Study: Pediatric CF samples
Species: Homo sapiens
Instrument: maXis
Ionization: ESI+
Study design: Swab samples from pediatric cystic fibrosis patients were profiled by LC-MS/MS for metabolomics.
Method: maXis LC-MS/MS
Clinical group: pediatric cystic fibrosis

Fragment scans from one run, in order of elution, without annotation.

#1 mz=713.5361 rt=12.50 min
124.094 11
131.090 10
151.108 12
187.145 10
205.050 10
362.240 12
401.224 48
402.229 15
403.237 20
413.271 12
429.246 11
711.520 23
711.566 30
713.528 100

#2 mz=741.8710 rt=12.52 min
95.087 38
115.075 53
117.090 45
157.124 28
175.127 44
233.170 62
307.262 51
389.250 31
438.279 33
447.292 39
612.411 30
738.577 36
738.631 33
739.590 100

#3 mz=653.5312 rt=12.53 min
109.100 2
153.091 2
195.097 2
277.180 3
283.263 3
317.169 5
337.103 100
338.108 23
339.107 4
343.215 2
369.238 4
371.262 4
651.549 7
653.530 54

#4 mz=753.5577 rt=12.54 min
195.138 32
262.243 19
363.255 21
395.367 17
397.382 22
506.328 18
556.542 22
574.554 31
736.616 34
737.610 45
749.602 43
750.634 32
751.579 64
753.564 100

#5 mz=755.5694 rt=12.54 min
115.078 15
157.121 15
233.169 14
262.250 58
263.257 16
275.198 14
280.268 16
445.219 17
469.290 17
470.299 17
472.312 17
752.541 15
753.558 100
755.580 89

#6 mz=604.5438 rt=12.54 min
113.093 8
135.110 8
137.095 8
141.089 8
177.122 8
219.151 9
255.231 100
256.232 15
261.105 8
283.256 17
284.265 11
289.168 8
365.140 13
366.130 9

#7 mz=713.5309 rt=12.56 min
139.076 9
309.278 9
385.258 7
401.225 71
402.234 23
403.214 8
403.246 7
427.242 10
427.282 6
428.285 6
429.257 12
429.300 7
711.542 24
713.530 100

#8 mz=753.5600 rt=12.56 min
157.120 12
173.136 9
233.165 11
363.254 9
407.294 9
457.372 10
501.389 11
574.573 11
621.412 10
736.609 16
750.604 22
751.568 27
751.598 34
753.563 100

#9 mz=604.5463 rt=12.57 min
111.080 7
167.074 8
191.013 8
255.231 100
256.236 25
283.261 18
284.268 12
297.277 11
304.199 7
310.281 8
319.190 9
337.099 8
365.138 30
469.359 8

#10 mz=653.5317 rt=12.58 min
195.101 4
256.228 3
317.173 5
337.103 100
338.109 18
339.104 3
343.182 2
343.224 2
367.216 5
369.238 4
371.253 4
651.510 3
651.554 9
653.531 63

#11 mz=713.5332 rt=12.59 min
135.109 7
149.099 6
177.111 8
309.279 7
401.228 100
402.239 29
427.251 10
427.281 9
455.308 9
609.395 7
710.808 10
711.136 7
711.550 20
713.534 47

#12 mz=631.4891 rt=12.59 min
145.106 6
199.146 8
283.264 100
284.261 12
319.187 49
320.184 7
327.302 6
345.240 82
346.242 30
347.220 34
398.341 7
560.501 6
629.511 47
631.484 40

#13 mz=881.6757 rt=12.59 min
133.081 13
175.144 14
191.104 13
269.245 16
311.292 54
312.305 22
419.284 12
429.293 12
485.313 13
621.414 12
878.678 22
878.732 17
879.662 39
881.680 100

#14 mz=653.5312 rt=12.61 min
167.107 4
195.097 5
255.233 4
317.169 5
337.103 100
338.109 16
339.109 3
343.219 5
367.225 2
369.229 2
371.259 7
651.488 5
651.558 10
653.531 73

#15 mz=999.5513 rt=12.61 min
337.103 100
338.107 16
339.107 2
685.434 12
686.435 5

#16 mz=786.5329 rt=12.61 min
99.082 5
107.092 6
124.087 100
125.088 9
184.070 14
262.252 6
307.264 25
395.395 6
437.384 5
445.232 6
764.632 6
782.593 5
783.578 18
784.586 20

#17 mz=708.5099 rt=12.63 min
361.237 9
365.134 90
366.141 26
439.200 13
495.266 51
551.326 100
552.330 31
607.395 68
608.394 25
609.395 16
663.451 62
664.450 20
665.452 10
705.561 15

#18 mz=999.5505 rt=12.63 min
337.104 100
338.108 21
685.433 13
686.435 6
997.720 2

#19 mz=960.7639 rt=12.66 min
109.105 5
133.104 6
203.181 5
291.264 5
309.276 100
310.279 28
335.287 6
337.093 7
353.300 7
508.355 5
569.387 6
685.434 7
957.716 6
960.771 22

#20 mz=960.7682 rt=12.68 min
81.070 6
107.094 6
127.078 5
226.947 10
309.277 100
310.281 11
311.285 8
331.225 5
335.293 7
339.187 5
477.390 5
642.493 6
957.689 6
960.764 40

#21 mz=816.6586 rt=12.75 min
158.126 12
163.149 15
262.253 15
280.252 17
356.350 14
618.585 20
636.595 100
637.597 23
638.592 19
654.600 32
655.610 26
813.639 21
814.571 13
814.633 16

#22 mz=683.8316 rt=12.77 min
117.091 60
175.131 78
233.174 49
365.135 71
366.140 100
438.783 42
447.286 66
505.334 76
607.393 70
621.422 54
663.451 78
664.457 83
679.458 55
681.549 54

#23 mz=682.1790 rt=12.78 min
99.080 7
117.090 6
157.123 9
175.133 9
337.103 46
338.106 17
365.136 100
366.137 26
409.264 5
563.373 5
607.390 24
663.457 24
664.457 11
679.525 9

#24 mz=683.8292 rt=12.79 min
117.090 55
157.124 58
175.132 69
233.172 69
365.132 100
366.139 88
447.288 87
505.331 61
607.391 55
608.391 71
663.464 67
664.451 67
679.460 74
681.544 62

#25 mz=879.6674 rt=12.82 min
175.130 13
177.107 11
233.174 12
311.291 65
312.298 14
427.288 12
429.301 14
525.354 13
564.400 12
621.398 13
773.567 11
877.642 32
877.732 24
879.660 100

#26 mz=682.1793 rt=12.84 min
117.090 10
215.143 10
233.172 13
337.103 48
338.106 15
365.136 100
366.138 30
447.293 8
563.378 8
607.388 11
663.454 15
664.455 16
679.461 11
680.532 8

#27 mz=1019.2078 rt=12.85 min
115.076 15
117.089 30
157.121 26
175.135 21
273.191 15
302.202 15
331.228 20
621.426 23
737.498 22
1015.754 21
1016.216 29
1016.729 48
1017.246 45
1019.204 100

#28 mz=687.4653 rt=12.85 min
117.093 17
175.132 25
233.175 24
297.276 11
389.248 21
429.291 12
438.288 27
447.294 25
505.334 25
621.410 14
679.467 12
685.431 100
685.534 32
687.461 51

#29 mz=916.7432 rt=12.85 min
309.277 100
310.279 14
319.187 5
353.307 4
408.256 4
475.013 4
587.433 5
778.603 5
849.664 4
912.666 4
912.718 4
913.678 7
914.672 8
916.744 16

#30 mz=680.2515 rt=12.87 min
99.081 5
233.174 5
337.105 44
338.107 10
365.134 100
366.137 16
389.248 4
447.289 5
495.269 8
551.326 6
563.373 5
607.396 5
663.452 6
677.546 3

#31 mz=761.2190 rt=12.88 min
117.091 75
157.121 47
175.132 100
186.125 56
233.171 93
273.188 38
291.215 39
389.249 41
447.292 56
467.308 41
505.336 38
563.371 44
621.415 56
737.498 45

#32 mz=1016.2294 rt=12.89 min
101.097 28
115.072 38
117.090 29
157.123 67
175.135 55
186.121 33
224.169 31
233.173 66
302.207 40
349.255 34
737.496 29
1013.752 64
1014.263 42
1016.229 100

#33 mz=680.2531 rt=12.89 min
117.090 12
175.131 9
233.176 5
337.103 48
338.108 12
365.134 100
366.140 34
367.146 6
367.223 7
395.258 7
447.290 8
495.268 8
551.331 9
563.377 8

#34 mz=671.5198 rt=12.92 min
159.114 8
281.244 13
304.228 7
309.278 13
359.212 16
361.233 29
385.235 26
386.235 9
387.248 100
388.255 23
414.316 9
668.533 9
669.503 27
671.519 41

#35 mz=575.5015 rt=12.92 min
120.088 8
131.083 10
152.965 8
210.107 8
261.108 12
263.167 20
289.207 11
300.896 8
315.289 9
319.188 12
337.098 31
365.138 33
573.492 9
575.499 100

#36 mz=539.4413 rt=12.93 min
147.120 3
148.116 2
190.029 4
227.141 100
228.144 22
256.273 3
281.287 4
282.271 3
283.292 4
299.166 3
336.925 2
365.154 3
539.439 60

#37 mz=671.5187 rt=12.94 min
151.108 10
217.154 13
226.945 11
233.178 10
285.215 9
309.273 20
361.231 27
362.239 11
385.230 16
387.248 75
388.246 12
668.526 10
669.497 33
671.518 100

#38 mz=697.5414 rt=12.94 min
307.262 37
385.231 99
386.233 34
387.245 18
411.282 22
413.268 20
414.304 12
415.273 10
441.320 11
693.546 13
694.566 10
695.521 29
695.578 32
697.539 100

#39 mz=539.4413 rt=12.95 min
90.974 8
122.020 4
151.110 4
158.964 8
227.140 100
228.143 33
245.151 4
255.288 8
256.259 9
323.259 4
422.979 4
497.379 4
537.528 7
539.442 68

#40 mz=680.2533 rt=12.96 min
117.089 5
175.131 8
233.171 5
337.104 46
338.108 9
365.134 100
366.134 16
367.221 4
389.249 7
395.253 6
447.289 6
505.334 9
563.375 4
621.416 4

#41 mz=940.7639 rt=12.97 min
143.109 12
145.102 9
192.117 8
195.175 8
209.156 11
221.150 15
235.169 9
283.263 100
284.262 17
329.287 8
415.237 13
937.684 14
938.680 11
940.763 88

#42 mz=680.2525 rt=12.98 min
117.089 4
175.131 9
243.095 5
337.103 37
338.107 10
365.134 100
366.139 24
367.218 5
395.255 6
397.268 5
447.296 7
505.329 7
563.377 6
621.415 11

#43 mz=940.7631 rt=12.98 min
145.104 9
177.112 10
193.120 5
283.224 5
283.261 100
284.262 21
327.280 7
442.381 6
443.344 6
721.616 5
806.603 7
937.688 6
938.727 9
940.768 45

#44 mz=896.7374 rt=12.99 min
117.091 11
281.247 7
283.261 100
284.262 13
285.266 11
349.200 9
513.357 7
519.363 7
541.444 6
613.402 6
893.654 7
893.713 6
894.698 8
896.730 32

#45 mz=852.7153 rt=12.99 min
137.131 15
227.138 12
283.262 100
292.210 12
337.101 54
407.323 11
539.437 24
540.448 13
565.420 19
848.681 17
849.617 21
849.675 23
850.699 19
852.710 41

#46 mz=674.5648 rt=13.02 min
157.099 12
171.115 11
233.171 11
337.104 24
361.234 100
362.242 27
363.262 15
365.135 60
387.255 32
388.252 17
447.293 15
671.521 29
672.526 20
672.570 14

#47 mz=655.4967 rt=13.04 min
151.112 11
183.100 17
307.260 42
308.263 20
317.178 11
337.105 79
338.107 100
339.106 18
343.221 13
369.239 12
371.253 26
499.412 21
652.556 18
653.530 25

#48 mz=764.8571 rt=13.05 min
157.124 44
175.132 84
215.145 36
233.171 75
244.164 37
273.182 41
291.215 40
409.769 49
447.291 57
505.334 42
621.417 52
679.460 60
737.501 76
764.857 100

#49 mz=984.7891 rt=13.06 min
133.082 7
175.131 12
265.140 8
283.261 100
284.263 14
315.289 9
325.221 9
343.224 9
358.207 9
371.308 8
641.496 7
981.730 25
982.733 10
984.788 58

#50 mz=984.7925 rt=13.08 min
117.095 10
133.072 9
143.104 9
177.126 15
226.946 23
283.261 100
284.259 18
365.140 18
415.334 10
721.601 11
980.714 12
981.743 25
982.738 17
984.790 92

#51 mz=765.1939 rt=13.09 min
117.091 80
157.119 66
175.131 78
244.165 66
389.252 61
438.284 64
447.296 100
467.305 60
563.373 57
621.418 55
679.463 80
737.495 54
763.603 64
765.192 88

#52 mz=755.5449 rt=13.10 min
117.090 98
157.122 31
175.134 50
184.072 26
215.161 18
233.026 21
233.172 100
291.216 36
308.241 23
389.250 21
558.413 20
679.461 26
737.507 18
753.582 45

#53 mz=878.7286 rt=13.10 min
119.085 20
143.107 17
175.135 28
233.172 11
309.277 15
311.288 13
365.135 23
400.963 11
425.304 11
496.837 10
521.389 14
875.641 13
876.636 27
878.726 100

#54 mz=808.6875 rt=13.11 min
111.113 11
149.131 13
187.148 26
212.149 10
243.945 10
283.263 100
284.263 28
294.944 13
337.100 13
549.427 10
764.185 10
805.662 15
806.580 15
806.651 11

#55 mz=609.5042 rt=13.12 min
151.099 3
152.114 3
177.148 3
205.085 3
226.950 3
282.277 3
301.182 2
327.324 3
337.096 6
365.129 5
563.370 3
607.475 8
607.508 8
609.505 100

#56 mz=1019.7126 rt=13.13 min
93.068 15
233.175 12
302.210 13
337.098 13
505.335 20
621.424 15
679.459 12
795.543 12
1015.778 13
1016.243 43
1016.733 100
1017.244 19
1017.730 30
1019.714 35

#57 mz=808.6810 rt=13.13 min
117.078 7
146.985 8
226.945 8
233.022 7
283.263 100
284.255 9
395.374 8
523.371 7
553.486 7
554.367 7
764.834 8
805.628 12
806.596 13
808.690 15

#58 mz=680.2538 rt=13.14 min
157.121 2
175.131 3
337.103 43
338.106 8
365.134 100
366.137 23
367.139 3
447.292 3
505.333 3
563.374 3
621.423 2

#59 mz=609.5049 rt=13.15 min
163.150 7
200.952 14
226.953 8
255.229 7
267.158 11
295.145 9
309.270 7
325.212 8
337.103 15
365.130 13
386.273 6
607.468 8
607.518 18
609.508 100

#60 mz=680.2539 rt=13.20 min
117.092 5
175.137 2
216.921 3
233.172 2
337.103 43
338.110 9
365.136 100
366.138 24
367.136 4
563.384 2
621.416 4

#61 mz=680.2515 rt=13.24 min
175.134 4
337.102 42
338.108 11
365.133 100
366.137 20
367.142 2

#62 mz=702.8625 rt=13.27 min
158.965 20
184.070 39
226.950 100
294.939 10
325.274 5
337.102 6
339.284 16
340.283 5
362.926 22
365.136 29
430.913 7
466.328 6
564.511 5
640.817 5

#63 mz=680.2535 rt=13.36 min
337.104 39
338.103 9
339.108 2
365.134 100
366.137 24

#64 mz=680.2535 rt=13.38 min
186.919 2
243.094 3
337.103 60
338.109 15
339.108 3
365.133 100
366.137 26
367.144 3

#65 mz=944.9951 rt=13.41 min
97.064 21
220.953 22
283.196 22
339.285 24
344.710 37
365.142 22
392.909 100
399.075 24
408.721 21
440.723 24
471.186 35
616.679 30
796.632 28
944.992 55

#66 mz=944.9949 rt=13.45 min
133.065 33
259.990 27
320.191 23
350.837 30
352.842 27
387.163 30
650.724 24
744.641 24
748.646 28
757.862 26
871.625 23
897.515 21
926.487 34
944.994 100

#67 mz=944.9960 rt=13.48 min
239.128 27
252.966 20
263.164 34
291.956 20
399.085 21
405.028 20
417.834 23
518.978 29
686.636 24
726.378 21
740.671 29
828.628 20
866.327 22
945.003 100

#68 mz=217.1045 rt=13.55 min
84.959 7
105.033 34
106.043 9
126.991 7
134.997 7
137.001 7
160.991 8
161.897 8
174.139 7
178.999 6
191.017 6
197.013 21
202.025 15
215.020 100

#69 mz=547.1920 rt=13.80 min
95.008 5
149.986 6
233.082 6
247.950 4
337.104 100
338.107 21
338.144 4
339.110 6
364.784 4
433.482 4
447.507 5
452.744 5
514.453 5
518.874 5

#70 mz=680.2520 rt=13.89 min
243.095 2
337.104 37
337.158 3
338.108 22
365.135 100
365.314 3
366.029 3
366.137 29
478.827 3
485.047 2
510.248 3
518.760 3
556.749 3
625.994 2

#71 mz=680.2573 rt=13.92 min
243.102 4
265.141 3
337.102 43
338.104 9
365.134 100
366.137 33
367.142 11
420.781 3
494.680 2
523.965 3
541.979 3
543.214 2
596.694 3
642.056 2

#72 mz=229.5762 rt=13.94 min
105.033 100
106.035 22
107.041 9
111.970 11
137.095 8
148.087 9
149.061 59
160.989 8
190.957 7
192.874 7
202.020 8
215.025 12
215.064 6
216.031 20
